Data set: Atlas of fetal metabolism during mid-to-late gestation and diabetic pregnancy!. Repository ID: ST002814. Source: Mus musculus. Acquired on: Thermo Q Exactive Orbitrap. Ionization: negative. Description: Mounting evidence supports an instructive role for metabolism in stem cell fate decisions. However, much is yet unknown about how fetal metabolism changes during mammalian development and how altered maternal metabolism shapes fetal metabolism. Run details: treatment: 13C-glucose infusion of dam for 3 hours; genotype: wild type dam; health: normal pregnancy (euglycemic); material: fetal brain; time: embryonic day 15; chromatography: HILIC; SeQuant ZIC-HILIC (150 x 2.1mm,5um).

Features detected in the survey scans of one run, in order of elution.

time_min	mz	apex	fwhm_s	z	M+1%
4.14	269.102	3.2e4	57	-	-
4.14	336.103	2.8e4	16	-	-
4.14	327.084	2.8e4	47	-	-
4.14	279.067	2.5e4	19	-	-
4.14	220.061	2.4e4	29	-	-
4.14	329.019	2.3e4	16	-	-
4.14	219.041	2.3e4	32	-	-
4.14	166.065	2.2e4	168	-	-
4.14	476.130	2.2e4	16	-	-
4.14	360.070	2.1e4	26	-	-
4.20	245.077	2.6e5	32	1	13
4.20	90.018	2.4e5	10	-	-
4.20	89.029	2.2e5	26	-	-
4.20	90.036	2.2e5	16	-	-
4.20	92.037	1.4e5	38	-	-
4.20	217.034	1.4e5	32	-	-
4.20	279.038	1.1e5	35	1	16
4.20	223.038	1.0e5	29	-	-
4.20	182.991	9.9e4	16	-	-
4.20	350.108	8.7e4	44	-	-
4.20	454.148	7.9e4	26	-	-
4.20	233.083	6.2e4	26	-	-
4.20	333.093	5.8e4	26	-	-
4.20	487.130	4.6e4	19	-	-
4.20	328.044	4.4e4	32	-	-
4.20	111.049	3.5e4	32	-	-
4.20	269.978	3.2e4	19	-	-
4.20	359.123	2.6e4	38	-	-
4.20	330.129	2.4e4	41	-	-
4.20	114.023	2.1e4	16	-	-
4.20	190.121	1.9e4	19	-	-
4.25	288.985	1.8e5	32	1	21
4.25	90.004	1.8e5	26	-	-
4.25	270.974	1.0e5	29	-	-
4.25	481.192	6.4e4	32	-	-
4.25	149.054	6.4e4	35	-	-
4.25	174.039	5.3e4	57	-	-
4.25	239.039	5.2e4	29	-	-
4.25	287.989	4.8e4	32	-	-
4.25	425.011	4.0e4	38	-	-
4.25	273.984	3.8e4	29	-	-
4.25	110.987	3.5e4	32	-	-
4.25	236.093	3.0e4	16	-	-
4.25	286.067	2.9e4	35	-	-
4.25	78.994	2.8e4	23	-	-
4.25	114.956	2.1e4	253	-	-
4.25	228.204	1.7e4	51	-	-
4.31	221.011	2.2e5	29	-	-
4.31	224.021	1.9e5	35	1	12
4.31	413.166	7.3e4	32	-	-
4.31	291.995	6.7e4	32	-	-
4.31	379.099	6.6e4	23	-	-
4.31	145.013	6.3e4	38	-	-
4.31	223.018	4.7e4	29	-	-
4.31	227.031	3.8e4	26	-	-
4.31	112.015	2.0e4	23	-	-
4.36	157.012	1.7e5	26	-	-
4.36	182.935	1.1e5	22	-	-
4.36	346.117	9.3e4	19	-	-
4.36	222.014	7.5e4	23	-	-
4.36	130.100	5.4e4	19	-	-
4.36	103.919	5.1e4	44	-	-
4.36	152.019	5.0e4	22	-	-
4.36	339.049	4.3e4	16	-	-
4.36	281.035	4.2e4	32	-	-
4.36	197.004	4.1e4	22	-	-
4.36	217.051	3.9e4	41	-	-
4.36	94.049	3.4e4	29	-	-
4.36	336.897	3.1e4	146	-	-
4.36	229.092	2.5e4	23	-	-
4.36	174.076	2.5e4	54	-	-
4.36	282.279	2.4e4	60	-	-
4.36	167.052	2.3e4	122	-	-
4.36	199.096	2.0e4	76	-	-
4.36	112.039	1.7e4	54	-	-
4.41	298.023	1.6e5	22	-	-
4.41	130.069	1.2e5	16	-	-
4.41	374.155	1.1e5	19	1	37
4.41	226.082	1.0e5	29	1	17
4.41	90.029	8.3e4	19	-	-
4.41	399.079	7.9e4	25	1	37
4.41	130.092	7.4e4	13	-	-
4.41	401.086	5.4e4	19	-	-
4.41	158.081	3.9e4	38	-	-
4.41	218.066	3.9e4	35	-	-
4.41	304.051	3.9e4	25	-	-
4.41	184.071	3.2e4	31	-	-
4.41	291.088	3.2e4	13	-	-
4.41	324.073	3.0e4	26	-	-
4.41	305.136	2.5e4	25	-	-
4.41	154.946	2.5e4	72	-	-
4.41	94.991	2.5e4	72	-	-
4.41	166.060	2.4e4	31	-	-
4.47	372.104	1.5e5	16	1	29
4.47	325.966	1.2e5	25	-	-
4.47	130.125	1.2e5	19	-	-
4.47	342.012	1.1e5	22	-	-
4.47	79.955	9.4e4	60	-	-
4.47	161.044	8.9e4	47	-	-
4.47	130.102	7.3e4	38	-	-
